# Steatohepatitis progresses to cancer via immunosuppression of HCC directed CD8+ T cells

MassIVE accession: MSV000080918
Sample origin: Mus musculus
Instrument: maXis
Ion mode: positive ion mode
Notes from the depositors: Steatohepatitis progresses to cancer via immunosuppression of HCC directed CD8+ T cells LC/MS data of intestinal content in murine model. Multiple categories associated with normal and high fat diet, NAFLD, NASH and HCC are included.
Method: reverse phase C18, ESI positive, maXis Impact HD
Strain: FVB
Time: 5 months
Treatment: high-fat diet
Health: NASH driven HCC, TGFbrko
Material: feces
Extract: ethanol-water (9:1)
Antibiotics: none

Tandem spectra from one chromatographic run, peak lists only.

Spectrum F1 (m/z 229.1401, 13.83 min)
# intense [>20%]
229.140
# moderate [5-20%]
115.963 122.048 131.025 141.982 149.082 186.990 188.971 190.101 202.106 204.992

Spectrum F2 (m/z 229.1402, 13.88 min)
# intense [>20%]
163.966 229.139
# moderate [5-20%]
145.958 148.083 150.066 159.965 181.970 187.977
# faint [<5%]
184.872

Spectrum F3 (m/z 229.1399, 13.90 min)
# intense [>20%]
229.143
# moderate [5-20%]
119.970 145.953 184.889 188.975 189.121
# faint [<5%]
121.966

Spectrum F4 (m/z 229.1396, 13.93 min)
# intense [>20%]
149.070 189.114 229.141
# moderate [5-20%]
119.977 123.092 145.950 149.090 162.903 211.124 213.112 214.044

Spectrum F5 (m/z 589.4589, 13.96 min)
# intense [>20%]
587.506 589.453
# moderate [5-20%]
264.272 572.530 586.520 587.438
# faint [<5%]
133.101 136.123 137.088 151.122 162.140 227.179 265.218 432.389 445.405 463.358 511.273 517.414 542.466 571.520 573.520 587.727

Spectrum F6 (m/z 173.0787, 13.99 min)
# intense [>20%]
173.078
# moderate [5-20%]
172.070 172.091

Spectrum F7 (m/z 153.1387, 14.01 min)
# intense [>20%]
153.139
# moderate [5-20%]
111.058

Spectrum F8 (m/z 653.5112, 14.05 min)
# intense [>20%]
653.516
# moderate [5-20%]
194.124 275.167 282.288 307.271 560.477 586.523 589.461 610.495 615.473 617.532 650.454 651.502
# faint [<5%]
102.074 256.917 324.197 358.894 442.350 590.454 612.480 637.680 651.434

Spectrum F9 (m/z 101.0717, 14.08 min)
# intense [>20%]
101.071
# moderate [5-20%]
100.077
# faint [<5%]
101.051

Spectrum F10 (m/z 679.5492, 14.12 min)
# intense [>20%]
679.550
# moderate [5-20%]
145.050 215.137 339.255 344.905 410.234 424.357 614.523 676.454 676.517 677.452 677.521
# faint [<5%]
132.104 222.156 243.934 375.083 507.913 608.473 612.542 613.510 675.556 676.582

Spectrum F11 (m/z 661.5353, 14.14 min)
# intense [>20%]
659.529 661.539
# moderate [5-20%]
235.160 263.161 289.286 507.395 591.478 592.482 632.434 658.495 658.543
# faint [<5%]
101.066 185.157 214.141 226.953 326.221 352.223 362.103 561.449 593.488 613.024 657.180

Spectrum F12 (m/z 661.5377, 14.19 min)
# intense [>20%]
659.498 661.539
# moderate [5-20%]
324.196 591.472 592.503 658.487 658.544
# faint [<5%]
239.124 254.048 254.117 263.153 295.148 438.269 519.404 521.426 522.431 591.431 621.419 625.315 635.503 650.855 657.544

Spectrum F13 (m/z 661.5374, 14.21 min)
# intense [>20%]
591.467 659.496 661.537
# moderate [5-20%]
131.090 263.161 267.132 324.205 352.238 561.447 590.464 592.467 593.485 658.547
# faint [<5%]
241.103 247.835 297.227 321.238 429.362 609.391 630.429 658.493 658.862

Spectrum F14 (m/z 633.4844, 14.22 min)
# intense [>20%]
631.469 633.486
# moderate [5-20%]
324.203 563.431 565.464 588.564 630.506 631.524
# faint [<5%]
95.089 187.067 204.078 217.207 225.068 239.229 267.125 308.289 321.236 327.239 562.530 566.476 624.817 631.617

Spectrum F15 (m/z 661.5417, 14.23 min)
# intense [>20%]
661.540
# moderate [5-20%]
352.237 591.472 592.473 658.484 658.544 659.514
# faint [<5%]
222.081 223.129 243.098 364.254 395.147 401.410 406.434 421.330 444.174 561.459 579.399 594.494 601.529 619.426 645.261

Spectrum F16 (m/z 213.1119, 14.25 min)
# intense [>20%]
109.082 213.113
# moderate [5-20%]
130.087 131.087 170.947 197.073

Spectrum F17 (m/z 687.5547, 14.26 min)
# intense [>20%]
685.536 687.552
# moderate [5-20%]
620.424
# faint [<5%]
101.073 135.072 181.010 255.121 263.159 323.974 349.131 421.294 447.379 545.415 563.499 597.517 608.727 611.513 633.472 683.981 684.380 684.530 685.612

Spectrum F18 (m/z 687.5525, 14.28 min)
# intense [>20%]
685.550 687.554
# moderate [5-20%]
101.072 619.293 633.477
# faint [<5%]
116.074 142.937 194.129 223.131 229.120 263.148 289.148 324.316 543.237 546.421 563.449 565.473 611.504 633.291 650.422 684.512 684.560

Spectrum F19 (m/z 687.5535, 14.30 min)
# intense [>20%]
685.541 687.553
# faint [<5%]
91.884 149.109 279.251 337.335 351.234 420.366 447.391 487.410 488.422 500.441 547.502 583.398 593.471 606.571 651.184 657.981 659.207 684.930 685.204 685.468

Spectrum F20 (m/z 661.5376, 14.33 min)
# intense [>20%]
591.474 661.540
# moderate [5-20%]
101.071 263.158 421.367 592.478 658.545 659.493 659.553
# faint [<5%]
118.088 153.165 201.157 223.024 295.161 352.229 378.320 422.372 521.422 587.511 591.415 611.888 657.548

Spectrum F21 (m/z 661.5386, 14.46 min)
# intense [>20%]
591.470 658.542 659.509 659.533 661.539
# moderate [5-20%]
229.158 248.171 263.161 592.482 615.605 657.534 658.484
# faint [<5%]
125.089 181.088 189.009 288.855 311.179 377.237 528.463 603.723 654.889 659.447

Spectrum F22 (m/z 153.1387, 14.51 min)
# intense [>20%]
153.139
# moderate [5-20%]
109.078

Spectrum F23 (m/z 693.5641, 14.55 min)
# intense [>20%]
693.564
# faint [<5%]
158.965 184.069 363.290 379.293 410.869 414.186 437.324 454.554 592.374 633.492 634.481 635.502 651.214 660.522 663.448 689.566 690.574 691.398 691.430 691.590 691.962

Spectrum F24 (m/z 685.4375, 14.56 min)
# intense [>20%]
685.437
# faint [<5%]
101.078 137.131 184.077 201.151 246.057 263.164 300.723 315.290 338.978 410.242 486.321 533.024 547.436 573.339 615.478 618.416 649.577 682.533 683.462 683.501 683.569

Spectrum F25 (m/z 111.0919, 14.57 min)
# intense [>20%]
111.092
# moderate [5-20%]
106.018

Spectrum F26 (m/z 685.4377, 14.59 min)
# intense [>20%]
685.438
# faint [<5%]
101.072 132.991 229.148 395.366 400.043 447.902 484.717 527.436 558.537 608.404 617.263 617.532 625.557 644.566 664.465 681.722 682.559 683.285 683.457 683.546 683.641

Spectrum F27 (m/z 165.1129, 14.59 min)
# intense [>20%]
123.093 124.087 148.086
# moderate [5-20%]
119.971 121.973 125.083 147.092 149.073

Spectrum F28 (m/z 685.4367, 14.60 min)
# intense [>20%]
685.437
# faint [<5%]
175.122 191.049 216.923 218.089 226.949 237.878 238.017 257.231 278.212 307.261 356.029 376.291 384.148 386.125 410.870 568.363 571.531 618.517 681.478 683.132 683.547

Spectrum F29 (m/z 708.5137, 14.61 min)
# intense [>20%]
439.207 495.266 496.268 551.323 607.391 608.389 663.450 664.451 708.509
# moderate [5-20%]
101.069 184.074 226.948 260.165 327.070 327.223 383.145 384.150 440.207 458.879 552.331 639.511 686.804

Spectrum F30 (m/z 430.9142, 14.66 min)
# intense [>20%]
158.964 226.949 362.928
# moderate [5-20%]
88.863 90.979 123.117 184.884 188.112 196.136 227.015 227.954 232.010 240.908 242.902 271.090 280.842 280.898 300.835 343.165 383.815 410.755 430.915

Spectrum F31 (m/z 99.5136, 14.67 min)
# intense [>20%]
88.005 97.011 98.008
# moderate [5-20%]
74.938 78.996 82.069 88.071 89.002

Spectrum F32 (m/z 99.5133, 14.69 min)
# intense [>20%]
88.006 97.011 98.009
# moderate [5-20%]
89.004
# faint [<5%]
79.000 83.999 84.948 87.009 90.950 96.013

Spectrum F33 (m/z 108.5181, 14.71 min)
# intense [>20%]
87.006 96.009 98.014 106.015
# moderate [5-20%]
78.004 86.009 89.927 89.952 93.001 97.012 98.949 100.008 101.093 105.014 106.998
# faint [<5%]
99.948

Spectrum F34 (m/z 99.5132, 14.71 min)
# intense [>20%]
88.006 97.010 98.008
# moderate [5-20%]
74.940 79.002 87.006 89.003 96.010
# faint [<5%]
77.998 91.010 92.007 92.946 97.911

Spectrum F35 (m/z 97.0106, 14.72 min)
# intense [>20%]
85.012 87.006 88.006 94.010 97.010

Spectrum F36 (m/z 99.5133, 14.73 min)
# intense [>20%]
87.006 88.006 96.011 97.010
# moderate [5-20%]
79.002 90.948 91.005 92.950 98.010
# faint [<5%]
74.939 93.998 97.953

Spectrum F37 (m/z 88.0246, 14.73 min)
# intense [>20%]
78.001 86.008
# moderate [5-20%]
81.937 82.998 84.026 85.113

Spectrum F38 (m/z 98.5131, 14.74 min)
# intense [>20%]
87.005 96.010 97.010
# moderate [5-20%]
78.001 88.007 90.948 95.012
# faint [<5%]
86.010 88.024 89.002 92.940 95.035

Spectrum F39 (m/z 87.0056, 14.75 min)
# intense [>20%]
77.005 84.016 87.006

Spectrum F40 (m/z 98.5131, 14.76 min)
# intense [>20%]
87.006 96.010
# moderate [5-20%]
95.014 97.011
# faint [<5%]
78.001 86.008 86.932 87.041 88.006 88.874 90.008 90.948 92.006 96.066

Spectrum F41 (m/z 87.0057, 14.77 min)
# intense [>20%]
75.014 77.002 84.017 87.007

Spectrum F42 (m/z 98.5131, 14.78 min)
# intense [>20%]
87.006 96.010
# moderate [5-20%]
78.000 90.950
# faint [<5%]
77.001 86.007 86.039 86.981 87.985 88.003 95.013 97.009

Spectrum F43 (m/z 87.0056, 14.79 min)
# intense [>20%]
87.006
# moderate [5-20%]
77.003 78.000 84.012

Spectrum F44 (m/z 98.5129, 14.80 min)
# intense [>20%]
87.006 96.010
# moderate [5-20%]
78.001 86.007 90.949 95.012
# faint [<5%]
74.938 79.001 87.112 87.997 88.007 89.009 94.997 95.034 96.978 97.010

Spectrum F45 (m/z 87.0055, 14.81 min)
# intense [>20%]
75.011 77.003 82.998 84.017 87.005

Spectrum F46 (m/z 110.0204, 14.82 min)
# intense [>20%]
87.006 96.010 99.014
# moderate [5-20%]
78.001 98.015 99.949 105.016
# faint [<5%]
79.000 82.997 86.008 88.006 90.948 95.013 97.010 100.017 106.014 107.019 108.018 110.021

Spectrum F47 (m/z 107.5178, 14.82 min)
# intense [>20%]
86.007 87.005 93.021 95.012 96.010
# moderate [5-20%]
84.019 86.062 97.956 99.946 100.006 104.020
# faint [<5%]
96.999 98.011 98.951 103.057

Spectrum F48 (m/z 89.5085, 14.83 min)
# intense [>20%]
87.005
# moderate [5-20%]
78.001 86.007
# faint [<5%]
88.004

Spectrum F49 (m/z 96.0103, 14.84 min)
# intense [>20%]
77.005 86.009 87.005 90.948 93.019 94.013 96.010

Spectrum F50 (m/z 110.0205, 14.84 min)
# intense [>20%]
87.006 96.010 99.014
# moderate [5-20%]
78.001 86.008 98.015 99.949 105.016 108.019
# faint [<5%]
77.003 82.998 88.007 90.949 95.013 97.011 100.944 106.016 107.019 110.021

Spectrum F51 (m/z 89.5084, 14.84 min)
# intense [>20%]
87.006
# moderate [5-20%]
78.001 86.008
# faint [<5%]
88.007

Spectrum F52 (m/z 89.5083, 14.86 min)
# intense [>20%]
87.006
# moderate [5-20%]
78.001 86.008
# faint [<5%]
82.999 88.007

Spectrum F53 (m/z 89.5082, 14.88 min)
# intense [>20%]
87.006
# moderate [5-20%]
78.000 86.008

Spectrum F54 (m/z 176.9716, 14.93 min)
# intense [>20%]
91.056 131.000 135.944 149.012 153.978 158.963 167.021 176.974
# moderate [5-20%]
84.956 96.060 112.029 118.963 125.978 128.955 131.977 141.956 145.980 149.991 155.972 162.007 162.976 166.935

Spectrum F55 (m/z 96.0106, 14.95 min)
# intense [>20%]
87.006 96.011
# moderate [5-20%]
78.001 86.008 90.949
# faint [<5%]
77.005 82.998 85.010 88.948 93.021 94.064

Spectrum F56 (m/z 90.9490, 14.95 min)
# intense [>20%]
87.006
# moderate [5-20%]
78.003 88.006 90.950
# faint [<5%]
78.081 81.927 81.938 88.954 89.002

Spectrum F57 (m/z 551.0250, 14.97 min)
# intense [>20%]
526.992 527.492 538.501 539.502
# moderate [5-20%]
115.963 117.958 134.968 357.227 471.191 472.356 473.768 480.128 487.475 493.316 509.468 525.997 528.002 536.995 537.503 538.997 540.001 540.498

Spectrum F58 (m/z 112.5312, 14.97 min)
# intense [>20%]
87.005 88.006 90.948 93.023 96.011 97.012 99.014 106.016
# moderate [5-20%]
78.002 88.952 89.003 89.962 98.009 100.944 107.014 108.011 108.959 109.019
# faint [<5%]
79.001 90.014 100.012

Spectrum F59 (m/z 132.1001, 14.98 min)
# intense [>20%]
86.098 90.948 100.943 113.964
# moderate [5-20%]
74.939 78.004 82.983 85.009 89.944 90.905 90.980 97.011 98.021 99.021 100.007 105.958 106.015 114.967 115.961 117.961 122.016 132.104

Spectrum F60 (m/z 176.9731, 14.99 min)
# intense [>20%]
84.962 90.949 119.050 128.952 131.001 149.012 167.021
# moderate [5-20%]
84.047 112.954 112.990 113.963 116.974 121.974 131.995 132.990 135.944 143.191 146.959 147.971 150.019 150.970 153.955

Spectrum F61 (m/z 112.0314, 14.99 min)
# intense [>20%]
87.006 96.011 97.012
# moderate [5-20%]
78.000 88.007 90.949 99.015 99.949 100.944 106.016
# faint [<5%]
79.003 89.005 90.016 93.021 97.030 98.006 102.025 105.015 107.016 108.959 109.945 112.029

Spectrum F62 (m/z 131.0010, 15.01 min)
# intense [>20%]
86.097 90.949 100.945 113.966
# moderate [5-20%]
78.999 84.961 87.003 87.102 88.984 89.967 97.010 99.004 106.967 107.024 111.020 111.967 112.030 114.971 116.971 119.959 125.003 131.004

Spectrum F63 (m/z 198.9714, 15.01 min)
# intense [>20%]
89.940 90.949 114.972 115.975 118.943 128.950 132.957 135.946 136.953 146.962 150.964 153.956 154.963 155.974 158.960 173.986 175.985 176.967 177.956
# moderate [5-20%]
113.970 160.961 174.978

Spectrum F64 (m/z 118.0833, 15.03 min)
# intense [>20%]
92.945 98.019 113.962 115.963 118.085
# moderate [5-20%]
74.936 76.936 78.985 83.929 84.963 85.007 86.978 93.024 94.011 96.011 97.961 98.974 99.938 100.947 108.965 116.071
